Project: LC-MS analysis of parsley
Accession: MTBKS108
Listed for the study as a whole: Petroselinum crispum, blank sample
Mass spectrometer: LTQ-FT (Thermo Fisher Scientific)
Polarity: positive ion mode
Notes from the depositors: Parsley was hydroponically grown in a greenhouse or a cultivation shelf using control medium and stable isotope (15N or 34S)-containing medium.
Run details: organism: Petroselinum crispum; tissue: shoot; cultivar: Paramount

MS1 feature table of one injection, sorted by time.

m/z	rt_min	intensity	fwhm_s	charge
506.3320	77.93	1.0e5	19	1
489.3054	77.97	3.8e4	21	1
210.1202	77.97	3.2e4	13	-
327.2526	77.97	3.0e4	11	1
471.2948	78.03	4.7e4	21	1
194.0934	78.07	9.3e4	10	1
210.1201	78.10	6.6e4	14	-
581.5984	78.17	3.7e4	17	-
526.2132	78.17	3.7e4	32	-
650.0251	78.17	3.4e4	21	-
613.9134	78.17	3.0e4	27	-
690.6416	78.17	2.8e4	15	-
480.4546	78.17	2.6e4	15	-
552.5196	78.17	2.3e4	17	-
736.6942	78.21	2.6e4	27	-
1381.2587	78.21	2.4e4	27	-
526.2181	78.24	4.3e4	23	-
581.6056	78.24	4.2e4	29	-
690.6533	78.24	2.7e4	19	-
552.5265	78.24	2.4e4	29	-
480.4597	78.24	2.2e4	29	-
1105.0226	78.24	2.2e4	27	-
526.2273	78.28	3.1e4	31	-
613.9358	78.31	2.6e4	15	-
1381.2870	78.31	2.6e4	19	-
955.5781	78.38	3.0e4	15	1
210.1208	78.42	6.2e4	21	-
581.6175	78.42	3.2e4	29	-
650.0421	78.42	3.0e4	25	-
613.9267	78.42	2.4e4	33	-
480.4700	78.42	2.4e4	29	-
690.6680	78.42	2.4e4	37	-
552.5393	78.42	2.2e4	25	-
1130.9800	78.42	2.2e4	42	-
494.3238	78.56	2.6e4	23	-
638.3290	78.56	2.2e4	10	1
287.0913	78.59	2.4e4	93	1
440.2768	78.62	2.6e4	19	1
209.1167	78.76	2.7e4	11	-
381.2036	78.80	7.8e4	21	1
739.4182	78.84	7.6e4	21	1
734.4628	78.84	3.8e4	17	1
397.1775	78.84	3.8e4	21	1
209.1173	78.87	2.5e4	13	-
357.2059	78.91	4.0e4	30	1
183.0863	79.45	3.1e4	113	1
475.3266	79.45	2.6e4	15	1
637.3796	79.49	6.8e4	20	1
493.3370	79.49	3.2e4	20	1
331.2843	79.49	2.8e4	20	1
1132.6762	79.56	3.2e4	17	1
301.2162	79.56	2.1e4	26	1
478.2833	79.67	3.7e4	22	1
955.5796	79.71	3.8e4	17	1
872.4632	80.08	2.1e4	20	1
332.2794	80.11	2.1e4	24	1
467.3630	80.51	1.2e5	20	1
1039.6732	80.55	2.7e4	18	1
482.3242	81.02	3.7e4	24	1
553.2775	81.05	2.9e4	24	-
515.3213	81.09	7.2e4	21	1
327.2317	81.20	3.2e4	24	1
672.4162	81.34	7.0e4	20	1
655.3897	81.34	3.2e4	18	1
200.2009	81.38	3.2e4	18	1
476.2523	81.42	6.0e4	23	1
520.3518	82.02	2.9e4	24	1
520.3284	82.06	8.3e4	28	1
183.0863	82.10	3.3e4	123	-
581.5875	82.13	2.1e4	37	-
204.1019	82.16	4.0e4	11	-
204.1012	82.16	2.1e4	8	-
327.2714	82.20	2.3e4	30	-
532.3479	82.27	1.0e5	26	1
515.3214	82.27	1.0e5	24	1
353.2685	82.27	8.6e4	24	1
1136.3242	82.27	4.1e4	26	-
581.5964	82.27	2.4e4	37	-
526.2132	82.27	2.2e4	24	-
283.2056	82.31	2.2e4	52	1
517.1856	82.34	6.9e4	20	1
193.0859	82.34	4.7e4	22	1
204.1019	82.34	4.6e4	25	1
315.2318	82.34	2.1e4	18	1
193.0852	82.38	3.0e4	18	1
1136.6576	82.38	2.9e4	24	-
327.2712	82.42	2.8e4	46	1
678.4707	82.46	2.9e4	89	1
786.4257	82.49	6.4e4	37	1
183.0858	82.49	3.1e4	66	1
784.4301	82.53	3.2e4	44	1
376.2876	82.53	2.4e4	41	1
246.1852	82.57	3.8e4	22	1
204.1017	82.57	2.9e4	14	1
730.4375	82.75	2.7e4	28	1
674.4112	82.79	2.7e4	18	1
471.2146	83.01	6.6e4	27	-
455.2405	83.04	6.2e4	32	1
882.5372	83.04	3.4e4	21	1
271.0964	83.04	3.4e4	19	1
183.0860	83.04	3.3e4	128	-
372.2248	83.11	2.7e4	10	1
375.2443	83.18	6.2e4	18	-
526.2175	83.18	2.9e4	25	-
798.3803	83.18	2.4e4	14	1
613.9190	83.18	2.4e4	23	-
1381.2605	83.18	2.1e4	31	-
427.2093	83.22	3.4e4	25	-
404.2797	83.22	3.2e4	25	1
443.1832	83.22	3.0e4	25	-
650.0222	83.22	2.7e4	21	-
372.2297	83.22	2.6e4	29	-
690.6513	83.22	2.1e4	27	-
736.7099	83.25	2.3e4	20	-
411.1934	83.28	1.1e5	25	1
762.4945	83.28	1.0e5	20	1
387.2168	83.28	8.0e4	22	1
526.2257	83.28	3.8e4	20	-
223.0963	83.28	3.7e4	23	1
353.2113	83.28	2.5e4	24	-
765.4348	83.28	2.4e4	26	-
736.6973	83.28	2.1e4	29	-
422.2540	83.31	4.5e4	25	1
581.6159	83.31	3.7e4	20	-
650.0404	83.31	3.1e4	18	-
613.9280	83.31	2.8e4	20	-
480.4679	83.31	2.8e4	16	-
586.3124	83.31	2.8e4	14	2
287.2119	83.31	2.4e4	18	-
690.6664	83.31	2.3e4	18	-
552.5360	83.31	2.2e4	26	-
886.5452	83.35	5.0e4	16	1
393.2038	83.35	3.0e4	26	1
650.0276	83.35	2.9e4	27	-
783.4246	83.35	2.6e4	20	-
581.6006	83.38	2.9e4	46	-
526.2106	83.38	2.9e4	20	-
613.9114	83.38	2.1e4	16	-
526.1991	83.42	2.4e4	14	-
526.2217	83.49	2.4e4	12	-
454.2841	83.52	4.1e4	23	1
433.2583	83.92	9.7e4	24	1
455.2403	83.92	2.4e4	29	1
471.2142	83.95	3.8e4	29	1
183.0860	83.95	3.4e4	171	1
213.1483	84.10	4.1e4	20	1
213.1485	84.22	4.0e4	18	1
1072.5951	84.33	2.4e4	62	-
357.2423	84.40	4.4e4	22	1
679.4053	84.70	6.4e4	20	1
517.3524	84.73	5.5e4	20	1
719.3981	84.73	2.2e4	22	1
661.3948	84.73	2.1e4	20	1
341.2110	84.81	2.1e4	26	1
496.3397	84.99	2.4e4	29	1
860.4999	85.18	2.3e4	36	1
183.0862	85.45	3.3e4	145	-
327.2713	85.48	2.2e4	61	-
814.5311	85.52	4.5e4	25	1
480.3083	85.71	6.4e4	40	1
730.4373	85.79	2.6e4	18	1
746.4685	86.04	5.6e4	30	1
207.1014	86.15	5.5e4	26	1
499.3263	86.19	3.4e4	23	1
658.4075	86.26	3.6e4	21	1
355.2841	86.26	2.7e4	23	1
522.2827	86.33	4.8e4	43	1
548.3007	86.40	2.1e4	19	1
233.0444	86.43	3.0e4	15	-
618.2332	86.50	7.6e4	19	1
318.1335	86.50	4.8e4	23	1
700.4267	86.50	3.6e4	23	-
601.2071	86.50	2.6e4	19	1
644.4005	86.61	2.8e4	19	1
327.2713	86.65	2.4e4	63	1
183.0863	86.83	3.4e4	63	-
496.3295	87.00	6.9e4	33	1
203.0338	87.31	7.4e4	13	1
581.6192	87.39	2.3e4	27	-
526.2286	87.39	2.2e4	25	-
541.1857	87.42	8.1e4	20	1
271.0926	87.42	3.8e4	12	1
558.2122	87.42	2.6e4	22	1
581.6059	87.42	2.2e4	33	-
203.0339	87.45	9.9e4	20	1
203.0330	87.45	5.2e4	12	1
526.2138	87.49	2.3e4	20	-
568.1450	87.49	2.2e4	12	2
534.3635	87.52	6.7e4	23	1
271.0926	87.52	3.5e4	8	1
183.0858	87.55	2.8e4	108	-
284.2008	87.68	6.1e4	21	1
485.3414	87.68	4.0e4	17	1
578.3207	87.84	3.7e4	22	1
546.3191	87.87	2.9e4	27	1
548.3348	87.87	2.1e4	18	1
522.3554	87.91	1.1e5	29	1
183.0864	88.17	3.0e4	94	1
712.4267	88.20	3.2e4	20	1
327.2713	88.28	2.3e4	73	-
357.2423	88.43	8.0e4	22	1
534.2944	88.46	7.5e4	22	1
436.2330	88.50	5.6e4	22	1
419.2065	88.50	3.5e4	20	1
401.1958	88.50	2.7e4	22	1
490.2681	89.18	6.3e4	20	1
716.4581	89.18	2.2e4	20	1
623.3791	89.36	3.2e4	27	1
658.4162	89.40	9.3e4	24	1
758.4688	89.62	2.9e4	76	-
327.2713	89.66	2.6e4	174	-
446.2420	89.96	2.7e4	22	1
510.3637	90.40	3.3e4	22	1
425.2686	90.47	2.7e4	24	1
373.1775	90.88	4.5e4	24	1
235.1693	90.88	4.4e4	26	1
357.2035	90.88	3.2e4	24	1
691.4058	91.10	2.6e4	20	1
554.5144	91.14	2.1e4	266	-
634.4081	91.18	5.2e4	24	1
742.4742	91.47	3.5e4	21	1
618.4280	91.71	8.8e4	26	1
601.4255	91.71	8.7e4	19	1
583.4150	91.71	5.8e4	21	1
909.4619	91.94	2.3e4	58	1
853.4947	91.98	7.6e4	49	1
893.4879	91.98	2.3e4	56	1
691.4421	92.02	3.4e4	56	1
658.4166	92.06	2.8e4	28	1
183.0864	92.06	2.5e4	32	-
673.4316	92.09	2.2e4	61	-
742.4742	92.13	2.9e4	21	1
264.2322	92.29	7.9e4	26	1
684.4318	92.52	1.2e5	23	1
705.3616	92.56	2.1e4	23	1
183.0864	92.71	2.5e4	104	-
900.5328	93.09	2.4e4	45	-
752.3846	93.46	2.7e4	25	1
828.5392	93.61	6.2e4	115	1
398.1963	93.88	3.1e4	23	1
838.4957	93.92	2.1e4	23	1
618.4285	94.03	6.1e4	38	1
583.4151	94.06	4.8e4	22	1
601.4259	94.06	3.4e4	25	1
730.4743	94.14	6.7e4	29	1
695.4375	94.18	2.3e4	29	1
635.4311	94.22	7.9e4	49	1
617.4204	94.22	6.5e4	50	-
264.2323	94.44	2.9e4	32	1
468.2384	94.48	2.3e4	22	1
279.1591	94.51	4.6e4	25	1
421.2013	94.79	2.6e4	28	1
796.5224	94.90	2.2e4	22	1
716.4595	95.08	3.6e4	42	1
704.4381	95.23	2.5e4	40	1
1378.8678	95.30	4.0e4	33	1
681.4224	95.34	2.3e4	22	1
618.4241	95.52	2.2e4	34	-
482.3248	95.56	3.0e4	34	1
264.2323	95.67	2.3e4	23	-
731.3779	95.87	3.6e4	25	1
531.3686	95.87	3.5e4	21	1
763.4187	95.91	7.0e4	20	1
675.4114	95.91	3.0e4	23	1
402.2642	95.91	2.6e4	27	1
583.4151	95.98	3.2e4	25	1
601.4260	95.98	2.6e4	27	1
409.1777	96.01	7.7e4	25	-
618.4292	96.09	4.3e4	24	-
686.4482	96.51	3.3e4	68	1
890.5491	96.62	3.8e4	59	1
634.4087	96.66	2.3e4	36	1
478.3167	96.81	2.3e4	25	1
699.4517	96.85	5.3e4	34	1
796.5218	96.88	3.6e4	23	1
327.2715	97.19	2.7e4	327	-
754.4744	97.26	6.2e4	41	1
710.4485	97.37	2.8e4	18	1
782.4582	97.64	4.9e4	23	1
473.3628	97.67	4.7e4	23	1
864.5268	97.75	6.4e4	20	1
662.4402	97.79	3.9e4	36	1
630.5102	98.09	3.9e4	137	1
573.3220	98.24	2.2e4	20	1
864.5272	98.35	5.1e4	18	-
677.3791	98.35	2.6e4	22	1
715.3350	98.35	2.4e4	25	1
409.2740	98.61	5.3e4	25	1
633.3530	98.69	2.5e4	22	1
671.3088	98.69	2.4e4	22	1
712.4647	98.80	4.2e4	36	1
736.4930	98.80	4.0e4	144	1
627.2828	99.06	3.7e4	22	1
589.3265	99.06	2.9e4	20	1
655.3777	99.17	2.2e4	35	1
583.2562	99.38	1.0e5	19	1
545.3006	99.38	7.2e4	22	1
567.2825	99.38	4.9e4	22	1
576.3427	99.38	3.2e4	21	1
299.2007	99.38	3.1e4	9	-
794.5068	99.42	9.4e4	19	1
365.1994	99.42	2.3e4	24	1
702.4715	99.45	2.6e4	41	-
520.2976	99.49	2.5e4	6	-
721.3943	99.56	3.8e4	41	1
878.5296	99.56	3.7e4	26	1
665.4277	99.56	2.7e4	34	1
299.2008	99.60	4.0e4	30	-
671.3724	99.60	2.6e4	45	-
705.4205	99.60	2.4e4	41	1
523.2558	99.70	1.2e5	24	1
321.1731	99.70	3.3e4	21	1
546.3320	99.70	3.2e4	21	1
696.4335	99.70	2.1e4	21	1
539.2299	99.74	1.1e5	21	1
501.2738	99.74	8.3e4	24	1
532.3162	99.74	5.9e4	19	1
581.4000	99.81	6.0e4	62	1
367.1970	100.03	2.7e4	19	-
712.4648	100.06	7.3e4	19	1
277.1467	100.06	2.9e4	17	1
495.2033	100.10	8.9e4	17	1
457.2473	100.10	8.2e4	19	1
502.3055	100.10	5.7e4	19	1
938.5648	100.13	1.2e5	23	1
566.3122	100.13	9.7e4	15	1
479.2294	100.13	9.6e4	21	1
488.2897	100.13	7.9e4	17	1
475.2727	100.13	6.3e4	19	-
679.4066	100.13	2.8e4	15	1
815.4362	100.17	8.3e4	13	1
583.4156	100.17	5.4e4	15	1
799.4626	100.17	4.8e4	13	1
777.4803	100.17	3.6e4	13	1
759.4694	100.17	2.8e4	10	1
597.4164	100.17	2.5e4	10	1
323.1707	100.20	6.8e4	13	-
600.4202	100.20	4.5e4	15	1
458.2791	100.20	4.1e4	13	1
650.0454	100.20	2.3e4	23	-
430.2399	100.20	2.1e4	15	-
451.1770	100.24	8.2e4	10	1
435.2030	100.24	7.6e4	13	1
444.2633	100.24	4.1e4	13	-
491.3163	100.24	2.4e4	34	1
758.5066	100.27	5.6e4	17	1
581.6017	100.27	2.3e4	15	-
728.5242	100.31	2.4e4	30	-
704.5242	100.31	2.4e4	38	-
970.6128	100.34	8.3e4	15	1
688.4645	100.34	2.7e4	17	1
651.1569	100.38	7.6e4	23	1
386.2211	100.38	6.6e4	13	1
824.5544	100.38	2.2e4	26	1
1016.6071	100.41	2.3e4	15	1
581.6091	100.45	2.7e4	21	-
526.2154	100.45	2.6e4	13	-
650.0326	100.45	2.4e4	21	-
562.3268	100.45	2.2e4	11	-
619.4319	100.48	5.1e4	15	1
526.1988	100.48	2.1e4	15	-
720.5064	100.52	2.6e4	30	-
367.2635	100.56	3.1e4	13	1
972.5805	100.59	8.0e4	13	1
867.5527	100.59	5.1e4	43	-
673.4326	100.63	1.0e5	21	1
581.6191	100.63	3.0e4	28	-
526.2270	100.63	2.7e4	13	-
613.9332	100.63	2.3e4	13	-
731.4358	100.66	1.2e5	23	1
655.3986	100.66	3.4e4	47	1
299.2007	100.66	2.3e4	36	2
815.4363	100.70	5.7e4	13	1
799.4626	100.70	5.4e4	13	1
818.5435	100.70	3.5e4	15	1
777.4801	100.70	3.2e4	11	1
615.4245	100.70	2.3e4	11	1
480.4735	100.70	2.1e4	34	-
1434.9331	100.70	2.1e4	17	1
529.3897	100.73	5.4e4	21	1
526.2415	100.73	2.6e4	24	-
756.4916	100.73	2.2e4	28	-
949.4837	100.77	2.4e4	13	1
581.6401	100.80	2.9e4	13	-
526.2490	100.80	2.8e4	17	-
581.6556	100.84	2.3e4	11	-
650.0853	100.84	2.2e4	11	-
526.2606	100.84	2.2e4	11	-
703.4435	100.88	2.1e4	15	1
743.4363	100.91	2.7e4	17	1
878.5502	100.91	2.3e4	13	1
721.4537	100.95	6.6e4	15	1
759.4100	100.95	4.0e4	15	1
559.4002	100.95	2.9e4	15	1
866.5490	100.98	1.2e5	17	-
905.4562	100.98	9.8e4	13	1
772.4780	100.98	2.5e4	34	1
798.5387	101.02	2.2e4	27	-
580.3280	101.09	5.3e4	13	1
601.4272	101.09	4.0e4	10	1
